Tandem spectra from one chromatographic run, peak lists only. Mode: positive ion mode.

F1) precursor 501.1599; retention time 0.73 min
501.1595:999, 365.1362:446, 177.0144:255, 325.0909:228, 257.1393:226, 338.1297:201, 366.1458:193, 317.0797:191, 287.1401:183, 221.2735:164

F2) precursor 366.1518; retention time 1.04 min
181.0852:999, 271.0852:858, 183.0993:718, 97.0022:487, 243.1089:462, 351.1249:454, 146.1113:446, 174.0753:446, 153.0543:421, 315.1768:413

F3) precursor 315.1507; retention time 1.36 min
157.0836:999, 183.0992:377, 315.1497:149, 149.0580:103, 194.0564:103, 204.0688:97, 114.1385:92, 118.0399:87, 154.8803:85, 189.0586:84

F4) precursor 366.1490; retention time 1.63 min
183.0979:999, 251.1202:495, 206.0885:355, 205.0878:308, 214.0914:276, 181.0768:266, 107.0502:257, 163.1495:252, 209.0788:252, 183.1342:247

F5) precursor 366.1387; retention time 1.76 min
366.1425:999, 181.0859:464, 209.0805:434, 196.9117:343, 211.0906:303, 245.0152:303, 132.0819:293, 165.0907:272, 182.0246:272, 207.0738:267

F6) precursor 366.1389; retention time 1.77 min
366.1365:999, 207.0865:302, 237.1058:280, 181.0845:272, 180.0928:254, 319.0797:245, 209.0746:241, 176.1122:237, 195.0433:237, 208.0939:237

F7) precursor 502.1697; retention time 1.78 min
502.1635:999, 267.1190:836, 183.1007:816, 187.1034:775, 363.1201:622, 206.0679:612, 261.1006:560, 241.0104:530, 267.1451:500, 130.8235:489

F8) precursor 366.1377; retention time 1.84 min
366.1371:999, 183.0990:469, 181.0832:357, 243.0335:267, 185.0121:249, 177.0211:244, 193.1628:244, 139.0762:239, 144.9289:235, 211.0849:230

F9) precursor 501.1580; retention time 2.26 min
501.1566:999, 225.1084:282, 181.0493:246, 215.0555:241, 283.1451:166, 143.1008:149, 253.1083:149, 112.9730:147, 269.0364:147, 213.0480:144

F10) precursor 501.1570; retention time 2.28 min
501.1555:999, 195.0663:198, 182.0865:168, 471.1378:159, 223.0343:153, 227.0881:153, 249.1195:153, 348.1140:150, 146.9902:147, 333.0324:147

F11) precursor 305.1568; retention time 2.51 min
137.0593:999, 305.1599:713, 94.0415:461, 122.0369:452, 123.0402:272, 153.0730:265, 125.0568:205, 152.0589:163, 163.0149:151, 225.0846:151

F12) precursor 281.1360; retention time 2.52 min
265.1456:999, 281.1375:981, 251.0784:554, 185.0835:541, 123.0423:409, 235.1104:403, 178.0279:367, 100.1135:355, 146.0730:349, 162.0744:343

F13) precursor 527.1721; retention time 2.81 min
527.1713:999, 283.1489:663, 465.1701:543, 281.1366:526, 267.1216:463, 525.2807:448, 282.1356:423, 265.1417:363, 284.1556:346, 227.0683:248

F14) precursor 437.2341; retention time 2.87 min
437.2358:999, 123.0458:169, 251.1251:127, 253.1395:119, 169.0798:106, 124.0360:102, 303.0818:102, 254.1419:101, 255.1236:101, 107.0461:90

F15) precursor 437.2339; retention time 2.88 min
437.2362:999, 251.1259:131, 249.1127:114, 253.1335:105, 253.0975:97, 123.0431:92, 331.1039:83, 293.1413:74, 181.0533:70, 267.1536:70

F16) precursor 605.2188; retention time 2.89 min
605.2183:999, 323.1495:262, 147.0984:227, 265.1428:227, 147.0726:209, 283.1556:206, 187.0724:204, 152.1086:185, 250.0833:182, 321.1293:169

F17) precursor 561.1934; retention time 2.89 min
561.1943:999, 281.1375:271, 203.0326:223, 283.1468:220, 307.1166:220, 325.1605:209, 301.1065:189, 305.1416:189, 221.1103:181, 248.0560:178

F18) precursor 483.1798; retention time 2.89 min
481.2611:999, 483.1814:599, 267.1188:352, 281.1343:293, 267.1587:269, 297.1644:247, 137.0574:235, 265.0815:221, 295.1119:221, 283.1480:207

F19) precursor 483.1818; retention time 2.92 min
481.2586:999, 483.1782:583, 137.0602:199, 123.0395:193, 283.1454:180, 297.1750:173, 265.1397:148, 225.1115:139, 323.1386:114, 179.0673:113

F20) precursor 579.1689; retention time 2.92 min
579.1669:999, 249.1122:351, 167.0712:349, 283.1513:349, 181.0502:317, 337.1033:262, 325.1642:260, 321.1324:223, 267.1566:218, 323.1400:218

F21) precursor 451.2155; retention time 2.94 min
451.2162:999, 393.2073:773, 265.1419:267, 207.1024:249, 225.1170:237, 309.1458:214, 235.0890:201, 167.0717:185, 394.2133:182, 125.0206:180

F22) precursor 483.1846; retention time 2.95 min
481.2621:999, 483.1826:873, 267.1570:220, 137.0591:178, 184.0716:131, 239.1193:129, 297.1682:129, 267.1025:122, 281.1344:120, 194.0740:114

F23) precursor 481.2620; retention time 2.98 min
481.2611:999, 137.0582:88, 267.1546:70, 297.1184:44, 265.0827:41, 271.0986:40, 174.0677:36, 181.0949:34, 194.0734:34, 307.1152:34

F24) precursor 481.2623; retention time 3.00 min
481.2615:999, 137.0574:101, 267.1552:97, 237.0928:86, 297.1102:85, 285.1112:71, 107.0508:71, 151.0397:69, 205.0867:69, 227.0745:66

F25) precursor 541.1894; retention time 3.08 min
539.2660:999, 541.1917:796, 181.0505:557, 481.2635:383, 268.1611:336, 205.0443:324, 267.1557:306, 365.1481:293, 197.0796:262, 325.0955:244

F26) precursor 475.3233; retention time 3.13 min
475.3227:999, 181.0482:607, 161.0604:349, 137.0611:296, 261.1286:261, 251.1298:255, 261.1069:202, 167.0753:196, 236.0899:196, 255.0938:196

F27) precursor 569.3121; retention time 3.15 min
569.3104:999, 323.1454:232, 181.0492:174, 311.1460:174, 307.1526:171, 308.1530:167, 309.1688:126, 324.1483:125, 326.2000:122, 267.1597:117

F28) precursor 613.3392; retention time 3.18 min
613.3409:999, 181.0495:146, 267.1552:110, 369.2256:90, 351.1780:54, 268.1581:48, 367.2102:47, 151.0405:44, 182.0534:41, 351.2100:39

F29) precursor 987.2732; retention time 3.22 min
505.1310:999, 506.1344:225, 181.0509:128, 507.1351:90, 505.2008:65

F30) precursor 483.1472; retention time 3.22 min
181.0497:999, 182.0540:134, 153.0549:103, 231.0662:91, 323.1486:83, 203.0679:83, 267.1566:65, 151.0391:62, 125.0620:58, 142.0213:57

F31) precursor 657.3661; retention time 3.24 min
657.3653:999, 181.0483:208, 151.0367:94, 167.0677:71, 267.1568:69, 163.0798:62, 268.1213:59, 153.0538:54, 369.2279:53, 175.0795:52

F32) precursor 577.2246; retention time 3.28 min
577.2282:999, 125.0591:114, 267.1555:113, 309.1690:112, 335.1455:102, 167.0688:99, 562.1953:99, 335.1786:95, 133.1023:94, 307.1472:90

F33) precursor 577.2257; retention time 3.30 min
577.2237:999, 295.1460:164, 173.0584:153, 319.1171:151, 225.0240:138, 307.1516:137, 285.1310:136, 181.0483:104, 151.0389:95, 351.2169:93

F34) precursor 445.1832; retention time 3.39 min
445.1771:999, 284.1516:315, 181.0531:216, 283.1480:202, 219.0959:192, 109.0598:179, 265.1385:174, 61.9914:160, 129.0984:160, 171.1184:160

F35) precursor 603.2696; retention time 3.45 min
227.0581:999, 415.1617:642, 245.0699:601, 209.0477:326, 263.0820:194, 181.0488:159, 153.0252:146, 307.1444:132, 321.1656:130, 228.0605:129

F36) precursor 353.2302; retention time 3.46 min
353.2302:999, 351.1781:640, 335.2150:158, 351.2115:113, 229.0502:101, 336.2139:96, 223.1218:95, 333.1660:95, 123.0800:86, 237.1057:85

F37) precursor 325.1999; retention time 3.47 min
325.1997:999, 179.1279:143, 181.0480:143, 125.0635:125, 107.0881:118, 323.1789:108, 183.0912:99, 306.1988:89, 151.0463:85, 105.0698:77

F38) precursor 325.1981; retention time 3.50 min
325.1969:999, 323.1782:387, 123.0774:307, 182.0487:304, 181.0472:235, 91.0555:210, 137.0654:210, 163.0517:205, 134.0293:169, 154.0919:169

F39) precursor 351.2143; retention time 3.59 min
351.2144:999, 333.2050:145, 251.1248:138, 145.1019:87, 105.0665:80, 349.1933:73, 333.1610:67, 349.1587:61, 195.0910:60, 275.1604:57

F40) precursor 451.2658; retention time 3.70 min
451.2654:999, 449.2475:159, 435.2733:120, 393.2301:77, 107.0833:75, 359.1414:74, 257.1043:70, 251.1258:66, 433.2503:63, 289.0993:62

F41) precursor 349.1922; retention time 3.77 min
349.1974:999, 173.0586:172, 333.2033:167, 194.1203:128, 205.0863:127, 238.1541:121, 107.0490:119, 107.1079:105, 347.1730:105, 331.1921:104

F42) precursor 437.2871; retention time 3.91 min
437.2854:999, 435.2373:395, 377.2244:94, 417.2408:84, 419.2716:79, 417.2137:78, 167.0647:68, 235.1256:66, 231.1210:65, 166.0861:62

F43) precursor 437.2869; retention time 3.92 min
437.2860:999, 435.2355:288, 419.2799:156, 159.1152:89, 377.2253:88, 177.1242:78, 235.0981:78, 168.1141:70, 417.2308:70, 259.0876:66

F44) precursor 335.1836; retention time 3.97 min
335.1843:999, 277.1750:151, 153.0717:146, 167.0709:120, 149.0368:82, 180.0928:80, 186.8396:80, 244.1353:79, 155.0438:78, 99.0499:75

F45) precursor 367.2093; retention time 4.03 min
367.2075:999, 365.2265:155, 307.1858:123, 249.1453:112, 349.1891:108, 277.2216:92, 215.1050:91, 119.0820:88, 321.1823:88, 99.0459:85

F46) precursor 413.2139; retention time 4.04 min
413.2125:999, 155.1134:347, 121.0640:285, 325.1768:268, 131.0883:265, 249.1075:254, 167.0667:206, 227.1153:200, 107.0831:192, 121.1003:183

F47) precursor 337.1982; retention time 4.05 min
337.1984:999, 167.0682:496, 335.1830:336, 123.0420:170, 277.1956:127, 319.1847:127, 149.0899:105, 122.0220:98, 177.0898:96, 173.0561:95

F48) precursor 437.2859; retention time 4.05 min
435.2704:999, 437.2856:519, 251.1277:145, 417.2630:115, 419.2746:97, 335.1747:94, 336.1828:78, 420.2758:75, 377.2303:62, 153.0928:59

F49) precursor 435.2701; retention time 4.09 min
435.2711:999, 433.2487:127, 335.1820:93, 419.2748:49, 418.2671:45, 417.2585:42, 166.0656:39, 163.0403:39, 336.1801:35, 251.1237:34

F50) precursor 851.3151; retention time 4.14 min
181.0489:999, 131.0845:757, 105.0711:539, 417.1548:536, 418.1561:474, 207.0637:452, 159.0809:420, 385.1278:398, 285.1537:391, 642.2314:384

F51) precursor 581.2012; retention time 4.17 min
579.3474:999, 323.0939:471, 356.1200:434, 280.0739:425, 355.1205:416, 153.0908:372, 253.0905:363, 151.0370:304, 578.3365:298, 343.1574:292

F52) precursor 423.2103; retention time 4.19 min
423.2110:999, 421.2551:485, 351.1899:478, 421.2224:270, 261.1133:195, 245.1381:190, 403.2466:190, 420.2392:190, 86.9927:154, 172.1071:151

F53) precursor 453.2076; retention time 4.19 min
451.2668:999, 453.2120:691, 107.0838:234, 209.0773:231, 251.1275:226, 335.1854:197, 433.2546:172, 336.1860:162, 111.0788:156, 151.0732:141

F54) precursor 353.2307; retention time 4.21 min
351.2135:999, 353.2284:529, 200.0608:213, 138.1399:210, 88.9304:186, 95.0879:182, 252.0847:182, 150.0996:179, 165.0959:170, 205.0501:170

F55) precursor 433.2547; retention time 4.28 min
433.2566:999, 181.0499:351, 377.2332:330, 417.2498:180, 335.1882:171, 131.0473:156, 182.1048:152, 431.2007:140, 125.0922:130, 431.2420:130

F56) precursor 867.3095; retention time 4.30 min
181.0499:999, 641.2245:717, 167.0697:515, 225.0753:372, 191.0685:282, 207.0652:260, 203.1002:253, 385.1318:251, 105.0664:236, 416.1502:236

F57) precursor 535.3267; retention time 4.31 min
535.3231:999, 533.3106:289, 305.1721:102, 519.3258:101, 421.2534:100, 335.1779:91, 517.3112:86, 379.2260:77, 337.1952:74, 251.1272:73

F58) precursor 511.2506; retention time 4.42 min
511.2502:999, 267.1195:535, 149.0957:292, 267.1588:266, 509.3217:239, 509.2971:223, 184.0748:218, 161.0989:202, 265.1407:202, 323.1491:195

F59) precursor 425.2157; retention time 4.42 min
425.2141:999, 99.0616:227, 189.0993:220, 205.0440:220, 162.1248:214, 218.1721:210, 363.2160:210, 219.0277:204, 274.1141:204, 149.1002:197

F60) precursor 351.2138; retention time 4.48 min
351.2146:999, 161.1288:184, 181.1081:171, 333.1993:166, 118.0744:153, 162.0996:140, 119.0509:122, 198.1861:122, 165.0231:120, 200.0718:120

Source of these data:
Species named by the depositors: Homo sapiens
Mass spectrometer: maXis
Study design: Swab samples were collected from a laptop surface and analysed by LC-MS/MS to profile surface chemistry.
Preparation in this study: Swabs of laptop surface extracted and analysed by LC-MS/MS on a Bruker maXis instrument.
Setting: laptop surface
Material: laptop surface swab
Study: laptop v3
Repository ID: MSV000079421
